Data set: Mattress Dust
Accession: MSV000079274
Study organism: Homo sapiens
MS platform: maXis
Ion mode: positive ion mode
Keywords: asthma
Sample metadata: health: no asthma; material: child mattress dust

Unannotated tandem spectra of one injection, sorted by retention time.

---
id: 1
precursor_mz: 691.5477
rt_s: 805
MZ: [691.546, 269.248]
int: [999, 76]

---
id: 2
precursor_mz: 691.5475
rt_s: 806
MZ: [691.549, 269.250, 255.232, 241.224]
int: [999, 125, 54, 41]

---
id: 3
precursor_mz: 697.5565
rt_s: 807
MZ: [697.558, 283.262, 695.564, 694.553]
int: [999, 85, 48, 47]

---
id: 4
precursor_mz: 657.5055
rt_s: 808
MZ: [657.505, 654.536, 655.539]
int: [999, 143, 50]

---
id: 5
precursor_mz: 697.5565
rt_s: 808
MZ: [697.557, 283.262, 311.292, 695.575]
int: [999, 48, 47, 45]

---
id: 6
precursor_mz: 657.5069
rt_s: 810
MZ: [657.505, 654.538, 571.406, 655.551]
int: [999, 148, 47, 39]

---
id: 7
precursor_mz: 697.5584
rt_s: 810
MZ: [697.557]
int: [999]

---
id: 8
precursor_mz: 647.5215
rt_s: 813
MZ: [647.521, 269.246, 255.230, 256.243, 645.463]
int: [999, 90, 35, 26, 25]

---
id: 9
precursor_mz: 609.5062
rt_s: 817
MZ: [609.506, 607.522, 282.279]
int: [999, 69, 45]

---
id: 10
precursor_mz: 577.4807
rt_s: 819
MZ: [577.481, 577.400]
int: [999, 9]

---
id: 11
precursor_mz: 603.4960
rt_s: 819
MZ: [603.496, 269.248, 255.234, 601.445, 241.215]
int: [999, 116, 40, 31, 29]

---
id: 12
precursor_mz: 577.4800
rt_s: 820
MZ: [577.480, 577.212]
int: [999, 9]

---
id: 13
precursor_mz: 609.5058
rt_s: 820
MZ: [609.505, 607.519]
int: [999, 18]

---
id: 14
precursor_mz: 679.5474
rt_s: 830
MZ: [679.547, 677.570]
int: [999, 13]

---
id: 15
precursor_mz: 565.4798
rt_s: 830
MZ: [565.479]
int: [999]

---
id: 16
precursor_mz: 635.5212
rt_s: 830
MZ: [635.521, 283.262, 614.583, 311.295, 633.530]
int: [999, 39, 35, 33, 24]

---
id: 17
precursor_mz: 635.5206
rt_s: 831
MZ: [635.522, 311.296, 614.586, 633.536, 615.592, 283.261]
int: [999, 33, 26, 26, 20, 18]

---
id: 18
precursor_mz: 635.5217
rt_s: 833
MZ: [635.522, 311.296, 615.595, 283.263, 614.583, 633.538]
int: [999, 38, 26, 25, 25, 24]

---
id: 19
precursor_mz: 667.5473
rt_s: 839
MZ: [667.549, 311.291]
int: [999, 48]

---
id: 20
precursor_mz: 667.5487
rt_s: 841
MZ: [667.548, 311.297]
int: [999, 61]

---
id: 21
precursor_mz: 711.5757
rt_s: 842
MZ: [711.574, 709.583]
int: [999, 19]

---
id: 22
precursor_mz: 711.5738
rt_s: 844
MZ: [711.573, 708.585]
int: [999, 22]

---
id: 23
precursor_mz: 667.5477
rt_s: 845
MZ: [667.548, 311.294, 283.264]
int: [999, 88, 30]

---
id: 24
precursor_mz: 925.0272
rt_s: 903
MZ: [922.009, 923.010]
int: [999, 410]

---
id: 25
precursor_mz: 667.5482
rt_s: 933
MZ: [667.548, 311.295, 283.260]
int: [999, 100, 55]
